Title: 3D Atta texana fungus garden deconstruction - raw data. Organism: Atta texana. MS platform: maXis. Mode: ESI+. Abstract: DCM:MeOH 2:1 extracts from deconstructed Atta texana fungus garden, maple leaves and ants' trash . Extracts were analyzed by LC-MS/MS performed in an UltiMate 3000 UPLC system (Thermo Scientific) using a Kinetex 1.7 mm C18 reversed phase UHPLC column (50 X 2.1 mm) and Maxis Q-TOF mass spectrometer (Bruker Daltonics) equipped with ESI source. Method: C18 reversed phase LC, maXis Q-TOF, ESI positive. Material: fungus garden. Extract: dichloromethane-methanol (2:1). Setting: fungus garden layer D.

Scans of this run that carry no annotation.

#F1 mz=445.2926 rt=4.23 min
109.1027:51 119.0856:57 121.1000:62 123.0806:65 131.0848:50 133.1019:52 135.1172:57 145.1005:83 147.1171:99 161.0978:62 161.1312:58 173.1311:87 177.0909:100 187.1111:70 187.1476:69 189.1263:72 191.1067:83 201.1277:59 201.1639:52 205.1226:55 399.2920:51 445.2909:49

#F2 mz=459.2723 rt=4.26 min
95.0862:63 109.1013:73 119.0863:76 123.0794:58 123.1168:55 137.0944:54 145.1015:62 147.1172:100 151.1108:71 159.1145:81 161.0948:72 171.1146:63 173.0959:54 173.1304:79 175.1102:77 175.1503:59 185.1293:54 189.1271:80 199.1105:68 201.1271:54 205.1220:62 459.2772:77

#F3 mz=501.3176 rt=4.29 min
109.1019:30 123.0802:28 133.1016:32 135.1165:29 137.0954:38 147.1167:37 149.0964:35 159.1151:36 161.0944:32 173.0948:31 173.1331:56 187.1121:32 187.1454:46 189.1280:30 199.1113:29 213.1287:28 215.1408:30 467.3209:27 483.3098:27 485.2906:31 485.3224:34 501.3150:100

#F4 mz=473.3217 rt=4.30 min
107.0863:40 119.0844:45 133.1007:56 135.0806:22 145.1009:36 147.1178:46 153.0899:23 157.1034:35 159.1171:29 161.0956:22 163.1128:24 171.1154:38 185.1313:25 187.1116:25 187.1479:25 191.1073:25 199.1469:33 207.1046:28 267.1712:22 427.2852:44 455.3151:31 473.3239:100

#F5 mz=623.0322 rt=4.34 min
269.9366:5 287.9490:5 289.9441:8 291.9399:5 311.9474:5 331.9541:11 333.9471:5 351.9609:8 353.9572:5 393.9704:24 413.9767:14 415.9721:13 455.9877:21 457.9828:8 475.9925:25 477.9882:45 478.9844:4 540.0056:100 541.0073:13 558.0170:32 621.3279:6 623.0316:95

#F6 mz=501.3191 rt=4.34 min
109.0995:32 119.0866:26 121.1017:27 149.0947:30 157.1002:29 159.1155:31 161.1308:24 171.1175:25 173.1332:51 185.1335:33 187.1473:52 189.1280:25 191.1427:24 215.1438:39 217.1586:25 261.1468:29 265.1527:25 447.2895:24 465.3000:29 483.3080:40 499.3054:26 501.3135:100

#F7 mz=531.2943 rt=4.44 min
109.1014:23 137.0954:33 145.1024:27 147.1151:35 173.1310:24 175.1134:36 175.1486:22 177.1287:27 183.1009:44 187.1098:27 187.1466:33 189.1274:23 193.1238:22 215.1045:32 231.1386:23 449.2716:25 495.2734:23 513.2783:33 529.2382:26 529.2767:36 529.3135:29 531.2909:100

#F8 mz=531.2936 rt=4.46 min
95.0865:20 125.0964:21 135.0815:28 147.1165:19 149.0978:19 159.1171:22 163.1112:25 165.0910:21 177.0891:21 179.1035:20 185.0973:22 185.1328:21 191.1057:29 201.1296:18 215.1074:21 233.1166:20 245.1532:20 469.2922:19 471.2703:19 529.2381:26 529.2775:32 531.2888:100

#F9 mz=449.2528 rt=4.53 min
119.0855:50 133.1032:70 135.0802:47 135.1174:48 137.0953:52 145.1016:45 147.1154:53 149.0956:64 159.1157:93 185.1350:56 191.1090:62 197.1314:45 199.1476:54 219.1393:58 239.1814:52 257.1901:62 339.2331:64 367.2289:59 385.2374:51 431.2376:53 447.2339:98 449.2509:100

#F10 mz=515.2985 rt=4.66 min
107.0855:58 121.1024:67 123.0812:53 133.1002:77 137.0957:57 145.1009:59 151.1124:53 157.1010:55 159.1160:55 161.0964:48 171.1152:52 175.1116:86 185.1323:57 187.1114:51 201.1248:47 203.1078:61 211.1482:57 215.1410:48 497.2925:55 513.2734:60 513.3251:57 515.2944:100

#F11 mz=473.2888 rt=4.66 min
121.1017:82 133.1017:66 135.0808:55 135.1185:51 145.1015:79 147.1175:64 157.1009:52 159.1171:100 161.0951:42 173.1316:57 175.1131:94 175.1451:50 187.1115:58 189.1289:56 199.1481:51 201.1289:52 203.1437:54 215.1445:50 245.1494:42 427.2838:52 455.2779:42 473.2847:66

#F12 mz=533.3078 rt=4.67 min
109.1029:39 133.1035:59 135.1168:64 145.0999:67 147.1167:74 149.0982:52 163.1149:34 171.1148:34 173.1289:46 175.1127:36 183.1159:36 199.1149:34 201.1267:42 205.1214:47 207.1007:44 227.1431:36 229.1550:46 265.1408:36 515.2844:45 517.3134:35 531.2493:80 531.2873:100

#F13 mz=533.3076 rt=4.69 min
99.0446:17 105.0691:15 109.1021:21 135.1165:16 137.0968:20 145.1017:17 147.1153:18 149.0967:16 157.1020:15 159.1163:19 161.1334:20 163.1124:15 171.1173:15 175.1105:18 201.1280:19 207.1026:16 257.1518:16 497.2919:19 530.2429:17 531.2549:32 531.2916:46 533.3012:100

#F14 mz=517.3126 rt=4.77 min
107.0857:85 119.0854:45 121.1031:52 133.1009:69 145.1006:42 147.1169:53 159.1148:50 161.0970:50 173.1331:71 175.1092:59 175.1483:76 203.1385:42 211.1484:52 219.1361:58 221.1487:42 481.2938:47 499.3041:54 501.3180:48 515.2655:57 515.2980:90 515.3287:63 517.3083:100

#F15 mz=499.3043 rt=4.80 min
119.0844:40 145.1004:38 147.1183:43 159.1152:36 171.1175:41 173.1323:42 175.1119:39 175.1475:45 189.1277:44 189.1656:34 197.1322:35 199.1123:45 203.1081:34 219.1380:60 435.2887:37 443.2781:50 453.2968:51 463.2819:37 465.2975:35 481.2955:49 483.3110:38 499.2994:100

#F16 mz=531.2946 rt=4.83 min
145.1004:36 149.0993:18 159.1169:19 161.0954:22 161.1318:18 163.1097:18 165.0901:24 173.0959:30 175.1128:20 175.1475:20 185.1327:28 189.1296:26 229.1213:19 247.1312:19 267.1466:18 451.2777:22 485.2916:21 497.2839:21 513.2805:23 529.2371:26 529.3026:38 531.2896:100

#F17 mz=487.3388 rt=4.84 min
107.0861:62 119.0847:71 121.1011:62 133.1014:79 135.1151:58 147.1163:100 149.1328:62 159.1163:87 161.1330:66 163.1097:60 173.1322:75 175.1118:54 175.1482:85 187.1111:63 189.1637:58 199.1483:65 217.1584:54 241.1590:67 451.3161:58 469.3311:83 485.3256:54 487.3376:68

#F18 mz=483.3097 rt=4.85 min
107.0851:75 121.1020:53 123.0825:51 133.1011:63 135.1183:60 145.1029:68 147.1185:50 149.0956:53 161.1329:59 171.1184:59 173.0958:54 173.1302:67 175.1481:61 189.1654:62 199.1496:55 217.1586:48 231.1401:45 233.1588:43 465.2602:45 467.3174:70 481.2941:51 483.3039:100

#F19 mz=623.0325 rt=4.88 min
245.9367:4 269.9375:5 289.9426:6 290.9270:5 291.9405:4 331.9551:10 351.9596:8 353.9556:4 393.9706:23 395.9642:4 413.9778:18 415.9723:17 455.9855:19 457.9830:7 475.9930:20 477.9886:39 478.9887:5 540.0063:100 541.0085:11 558.0176:31 559.0214:4 623.0328:92

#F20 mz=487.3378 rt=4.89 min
119.0869:23 121.1014:36 133.1001:23 135.0801:25 147.1166:36 149.0963:30 149.1318:27 159.1158:26 161.0958:27 173.1335:30 175.1123:23 175.1485:25 177.1284:24 187.1466:30 189.1640:32 199.1472:23 211.1493:24 215.1423:32 227.1448:29 233.1539:28 469.3274:25 487.3393:100

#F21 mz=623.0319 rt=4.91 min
125.9906:4 269.9382:4 289.9442:8 290.9274:4 329.9567:4 331.9548:12 351.9598:9 353.9549:6 373.9646:4 393.9698:22 413.9772:15 415.9717:14 455.9876:20 457.9818:7 475.9944:23 477.9898:38 478.9924:5 540.0054:100 541.0091:11 558.0162:34 559.0193:5 623.0316:84

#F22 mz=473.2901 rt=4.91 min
107.0861:75 109.1023:70 121.1017:63 123.1170:55 133.1026:80 135.1184:58 145.1004:89 149.1324:52 159.1155:85 161.1304:57 173.1323:61 175.1477:68 185.1330:73 187.1478:59 189.1648:94 191.1796:64 197.1320:59 201.1283:68 201.1622:60 415.2451:58 471.2350:60 473.2850:100

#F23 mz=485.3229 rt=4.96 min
119.0882:48 133.1028:73 135.1180:58 145.1021:46 147.1154:72 159.1182:45 173.1319:65 175.1112:44 175.1508:61 187.1480:53 189.0894:43 191.1441:54 203.1426:62 205.1597:60 215.1417:43 217.1231:41 219.1364:41 227.1455:44 451.3223:46 467.3159:41 469.3297:100 485.3223:96

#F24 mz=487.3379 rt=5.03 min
107.0846:42 109.1011:83 121.1008:47 133.1014:46 135.1171:45 147.1170:61 149.1330:37 161.1310:44 173.1321:40 175.1136:38 175.1487:41 177.1632:34 187.1124:51 187.1478:45 189.0926:37 189.1627:37 201.1282:41 205.1563:39 315.1579:62 370.2520:38 467.3172:49 485.3251:100

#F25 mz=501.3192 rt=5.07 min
107.0861:23 119.0864:35 121.1015:34 145.1021:32 147.1144:32 159.1161:22 161.0959:24 173.0959:27 173.1304:34 175.1109:27 185.1306:38 187.1136:24 187.1498:29 189.0897:28 201.1271:30 215.1421:38 215.1774:24 219.1354:25 455.3152:31 483.3080:42 499.3038:29 501.3173:100

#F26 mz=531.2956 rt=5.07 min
107.0856:48 109.1039:38 121.1019:62 133.1025:51 135.1150:40 147.1161:47 149.1325:27 159.1159:33 161.1325:27 173.1312:29 189.1232:40 205.0826:42 213.1234:33 219.1333:32 229.1270:28 235.1723:29 249.1456:27 283.2074:34 529.2355:28 529.2703:35 529.3145:45 531.2982:100

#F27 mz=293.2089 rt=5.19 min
107.0502:11 107.0913:5 109.0653:5 109.1053:6 119.0828:5 121.1016:10 122.1054:7 135.0817:6 145.1006:5 146.1033:6 147.1161:5 151.1152:5 157.0742:5 159.1187:6 174.1381:5 187.1086:6 189.1594:7 195.0549:4 199.0990:4 262.2262:5 280.1226:5 293.2088:100

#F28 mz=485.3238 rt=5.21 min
109.1012:47 133.1001:72 135.1170:88 145.1003:92 159.1170:61 163.1477:48 173.0956:51 175.1487:72 185.1322:60 187.1475:63 189.1633:76 199.1124:51 201.1272:56 203.1426:59 205.1579:60 213.1265:67 215.1400:60 215.1795:49 217.1587:75 231.1366:78 467.3126:72 485.3227:100

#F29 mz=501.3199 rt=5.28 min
107.0873:48 109.1012:58 119.0847:44 121.0995:52 133.1011:47 135.0811:53 145.1019:47 147.1160:53 161.0974:58 161.1310:68 173.1319:46 175.1485:42 185.1329:47 187.1121:45 189.0913:40 189.1275:43 189.1648:64 191.1088:39 241.1590:45 483.3068:63 499.3417:39 501.3161:100

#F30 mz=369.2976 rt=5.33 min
100.0771:9 106.0776:7 119.0841:8 123.1178:11 131.0912:11 133.1047:7 157.0965:6 173.1208:6 179.1021:7 192.0361:7 192.1782:7 199.1023:6 203.1748:8 204.1339:6 228.1949:6 233.1361:7 233.2343:9 266.0519:6 276.0800:7 307.1617:6 325.1554:7 369.3007:100

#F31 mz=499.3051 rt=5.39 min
119.0839:37 133.1015:39 147.1156:35 153.0898:35 159.1172:40 161.1340:37 175.1485:43 187.1108:41 187.1462:35 189.1647:44 201.1295:43 201.1627:35 211.1463:39 257.1577:36 437.2998:48 453.2981:88 455.3157:53 481.2938:71 483.3049:84 497.2836:44 497.3269:50 499.2983:100

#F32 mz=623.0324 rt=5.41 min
125.9919:4 289.9439:7 291.9395:4 329.9578:4 331.9527:12 333.9474:4 351.9592:9 353.9544:4 391.9752:4 393.9702:20 413.9752:13 415.9736:16 455.9867:20 457.9819:7 475.9944:23 477.9886:35 478.9911:5 540.0057:100 541.0071:11 558.0164:32 559.0215:4 623.0324:94

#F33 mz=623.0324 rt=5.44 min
269.9371:4 289.9433:7 290.9264:4 291.9380:4 329.9568:4 331.9533:12 351.9598:9 353.9587:6 391.9777:4 393.9693:22 395.9671:5 413.9782:12 415.9724:15 455.9863:19 457.9839:8 475.9932:23 477.9893:41 478.9857:5 540.0057:100 541.0081:11 558.0158:32 623.0320:95

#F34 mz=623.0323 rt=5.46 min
204.9738:3 269.9374:4 287.9459:4 289.9422:6 331.9541:10 351.9587:10 353.9533:5 371.9641:3 373.9633:5 393.9698:19 413.9779:13 415.9721:14 455.9855:17 457.9809:6 475.9936:21 477.9893:32 478.9848:4 540.0054:89 541.0087:10 558.0164:31 623.0312:100

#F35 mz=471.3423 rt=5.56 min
107.0864:18 109.1013:23 119.0862:19 123.1164:16 133.1009:36 135.1173:20 145.1027:16 147.1165:18 149.0964:17 149.1326:23 173.1316:26 175.1470:23 177.1650:20 187.1474:20 189.1625:27 203.1441:29 203.1780:26 427.3194:30 453.3114:17 453.3394:18 455.3198:19 471.3466:100

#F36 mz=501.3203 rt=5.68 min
95.0849:32 121.1013:33 133.0992:38 147.1152:49 149.1327:36 153.0884:30 175.1110:34 175.1491:31 187.1113:32 187.1486:60 189.1267:30 193.1236:63 201.1281:53 203.1050:31 205.1608:29 233.1540:43 273.1833:30 439.2868:32 455.3131:59 485.3228:30 499.3377:63 501.3164:100

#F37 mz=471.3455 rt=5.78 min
107.0859:38 109.1011:54 119.0868:36 121.1021:68 133.1017:49 137.0972:51 159.1161:54 161.1320:46 173.1315:44 175.1102:32 175.1446:56 177.1290:44 187.1478:54 189.1257:40 189.1637:61 203.1832:31 215.1429:41 215.1794:38 233.1500:40 385.2726:66 469.3223:38 471.3423:100

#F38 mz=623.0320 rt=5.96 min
125.9922:4 287.9492:4 289.9436:9 290.9254:5 311.9481:4 331.9540:13 333.9522:5 351.9591:11 353.9569:5 373.9636:4 393.9706:25 413.9780:15 415.9727:14 455.9875:19 457.9862:7 475.9918:21 477.9896:39 478.9924:5 540.0056:100 541.0077:12 558.0167:31 623.0312:91

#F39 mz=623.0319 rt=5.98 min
125.9909:5 269.9367:5 289.9447:7 290.9277:6 291.9370:5 329.9574:4 331.9538:12 333.9485:5 351.9600:9 352.9440:5 393.9710:21 413.9757:12 415.9723:14 455.9873:23 457.9828:5 475.9929:21 477.9895:38 478.9851:5 540.0059:100 541.0081:10 558.0145:34 623.0306:91

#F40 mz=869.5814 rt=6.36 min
131.0851:1 133.1035:2 148.0904:1 153.0952:2 163.1153:2 164.0730:1 175.1478:1 177.1158:3 209.1164:2 209.1573:2 223.1518:1 233.1114:2 249.1926:1 263.1263:2 289.1790:2 309.1935:2 317.2083:2 323.0545:2 457.3633:2 497.2874:2 867.4949:2 869.5798:100

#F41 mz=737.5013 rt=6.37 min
184.0738:2 737.4999:100

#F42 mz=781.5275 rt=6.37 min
109.1019:1 133.0887:1 135.1181:1 173.1134:1 183.1015:1 184.0727:2 185.1328:1 197.1310:1 233.1153:1 289.1474:1 779.4357:1 781.5267:100

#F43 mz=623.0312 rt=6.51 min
269.9369:5 289.9420:9 290.9268:5 291.9400:5 329.9585:5 331.9540:13 333.9479:5 351.9594:7 353.9541:6 373.9667:4 393.9725:24 413.9772:14 415.9735:15 455.9871:19 457.9844:7 475.9922:22 477.9880:46 478.9887:5 540.0048:100 541.0070:14 558.0153:37 623.0311:90

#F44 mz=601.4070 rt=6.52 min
107.0870:5 147.1147:4 159.1154:5 161.1337:6 173.1302:4 215.1807:5 231.1366:5 233.1124:6 233.1496:5 233.1915:4 243.2111:5 255.1071:5 268.1659:4 319.1870:4 459.3460:11 460.3404:6 505.2234:5 555.2594:7 556.2577:4 599.3468:4 599.3951:5 601.4057:100

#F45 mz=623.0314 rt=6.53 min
269.9352:6 289.9429:7 291.9396:5 329.9590:5 331.9525:14 351.9596:10 353.9561:6 373.9642:6 391.9703:4 393.9709:22 395.9666:4 413.9774:16 415.9717:13 455.9878:19 457.9839:6 475.9917:27 477.9882:35 478.9862:5 540.0046:100 541.0099:11 558.0164:35 623.0308:80

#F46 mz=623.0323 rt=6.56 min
269.9363:4 289.9432:7 290.9276:5 291.9395:5 331.9528:12 351.9576:10 353.9559:5 373.9637:4 391.9697:4 393.9712:23 413.9778:13 415.9721:16 416.9584:4 455.9866:21 457.9819:7 475.9914:24 477.9886:36 478.9921:4 540.0057:100 541.0117:10 558.0146:31 623.0314:99

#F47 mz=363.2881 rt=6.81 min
95.0855:7 107.0868:7 119.0821:7 123.0724:6 140.1086:5 150.0917:6 161.1038:5 173.0981:6 174.1037:7 177.1688:5 191.1022:6 199.1223:6 206.1552:7 216.1763:6 233.1083:6 241.1256:10 251.1497:6 253.1908:6 324.1898:6 327.2466:7 330.1827:7 363.2885:100

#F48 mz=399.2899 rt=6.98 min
97.1015:8 107.0882:20 109.1035:7 119.0889:8 123.1186:11 133.1025:17 135.0799:12 147.1141:9 157.1041:9 159.1226:14 161.1334:12 177.1645:10 185.1308:11 195.0852:9 196.1106:11 197.1336:11 201.1272:7 203.1086:9 203.1817:7 341.2440:14 357.2762:8 399.2885:100

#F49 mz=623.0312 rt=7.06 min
125.9928:5 287.9498:6 289.9437:8 291.9374:5 311.9487:5 331.9531:12 333.9494:5 351.9595:10 353.9565:6 393.9712:21 413.9784:16 415.9724:17 455.9860:18 457.9831:7 475.9937:26 477.9892:38 478.9888:5 540.0059:100 541.0090:15 558.0176:33 559.0201:6 623.0325:92

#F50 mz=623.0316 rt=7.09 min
269.9379:5 289.9420:8 291.9379:4 331.9532:11 349.9670:5 351.9618:9 353.9543:5 373.9641:5 393.9690:20 395.9655:7 413.9782:16 415.9714:11 455.9865:20 457.9803:6 475.9920:20 477.9886:43 478.9925:5 540.0063:100 541.0108:11 558.0144:32 559.0206:5 623.0317:93

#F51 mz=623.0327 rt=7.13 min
269.9375:4 287.9510:5 289.9431:5 290.9270:5 329.9618:4 331.9537:12 351.9578:9 353.9576:4 373.9658:4 393.9705:24 395.9663:6 413.9764:19 415.9710:16 455.9871:23 457.9846:6 475.9922:24 477.9900:39 478.9892:5 540.0057:100 541.0106:12 558.0171:30 623.0314:87

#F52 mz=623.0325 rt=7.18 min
247.9332:4 289.9426:5 290.9264:4 331.9527:10 351.9609:7 353.9574:5 393.9698:26 395.9685:5 413.9787:11 415.9727:13 439.3572:5 455.9882:20 457.9836:6 475.9937:21 477.9889:38 478.9892:4 540.0066:95 541.0073:10 545.2175:7 558.0167:28 605.2388:4 623.0319:100

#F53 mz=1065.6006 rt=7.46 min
591.2610:10 592.2598:3 607.2565:10 608.2592:3 609.2683:100 610.2747:35 611.2708:4 623.2491:3 1063.6777:3

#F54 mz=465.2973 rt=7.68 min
107.0826:15 109.1035:17 121.1026:16 133.0979:15 135.0782:16 147.1190:26 153.0957:15 165.0918:35 175.1468:16 177.1630:23 187.0744:16 187.1128:21 187.1501:34 190.1267:15 199.1528:16 203.1089:25 203.1782:16 217.1515:15 227.1735:17 407.2529:17 421.3110:21 465.3001:100

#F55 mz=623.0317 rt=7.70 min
204.9729:5 287.9471:5 289.9425:5 292.9211:4 329.9567:5 331.9551:10 351.9595:8 373.9647:4 393.9710:20 413.9761:13 415.9717:15 455.9856:21 457.9834:8 475.9925:22 477.9886:38 478.9883:6 540.0054:100 541.0059:10 558.0146:30 559.0142:5 621.4489:4 623.0321:93

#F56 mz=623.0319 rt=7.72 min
289.9421:6 311.9454:4 331.9536:10 333.9506:4 351.9589:8 353.9547:4 371.9669:4 373.9612:5 393.9711:19 413.9779:11 415.9731:12 455.9875:15 457.9836:4 475.9935:24 477.9897:34 478.9899:4 540.0062:100 541.0056:10 558.0151:28 623.0305:91

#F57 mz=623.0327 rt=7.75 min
247.9321:5 269.9380:4 287.9473:6 289.9424:4 311.9481:4 331.9530:9 333.9541:4 351.9622:11 353.9555:5 373.9659:5 393.9697:19 413.9797:13 415.9723:14 455.9879:18 457.9779:5 475.9957:23 477.9901:41 478.9962:4 540.0062:94 541.0082:12 558.0157:33 623.0329:100

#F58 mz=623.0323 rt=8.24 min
245.9384:5 287.9454:5 289.9424:7 290.9261:6 331.9559:9 351.9605:10 353.9558:6 373.9645:5 393.9706:25 395.9665:6 413.9764:16 415.9714:14 423.3643:7 455.9868:22 457.9810:8 475.9929:24 477.9880:44 540.0067:97 541.0106:11 558.0161:34 559.0202:5 623.0311:100

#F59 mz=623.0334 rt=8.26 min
269.9356:4 287.9498:4 289.9438:4 291.9438:4 329.9556:6 331.9535:11 333.9496:4 351.9581:8 353.9551:4 373.9654:4 393.9716:23 413.9770:11 415.9706:13 455.9884:19 457.9840:7 475.9920:23 477.9897:40 478.9871:7 540.0075:100 541.0098:10 558.0164:30 623.0320:94

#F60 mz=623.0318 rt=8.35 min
289.9443:3 331.9547:6 351.9604:4 393.9700:13 413.9744:8 415.9744:8 455.9862:12 457.9843:5 460.2235:3 461.2313:4 475.9932:16 477.9902:27 533.2536:3 540.0051:65 541.0054:9 558.0148:19 561.2854:32 562.2878:12 563.2906:4 593.2757:3 621.3055:100 623.0313:69

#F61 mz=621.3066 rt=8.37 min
269.9387:4 287.9477:4 289.9461:5 291.9415:5 331.9543:12 351.9598:7 371.9688:4 393.9710:19 395.9636:4 413.9779:13 415.9732:12 455.9874:14 457.9822:7 475.9952:22 477.9918:35 478.9908:5 540.0057:100 541.0081:13 558.0165:32 561.2833:28 562.2914:12 621.3064:78

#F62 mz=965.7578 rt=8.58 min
177.1630:2 191.1811:2 219.1745:100 220.1778:16 233.1900:4 423.3624:11 424.3641:3 483.3830:19 484.3863:6 485.3595:4

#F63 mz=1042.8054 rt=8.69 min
123.1169:4 191.1767:5 215.1773:3 217.1548:7 277.1793:11 278.1820:5 405.3518:10 406.3502:3 411.3629:3 423.3605:28 424.3622:7 465.3712:18 466.3836:4 483.3842:10 484.3878:3 501.3593:3 528.4377:7 544.4364:100 545.4410:32 546.4467:15 547.3960:3 547.4464:6
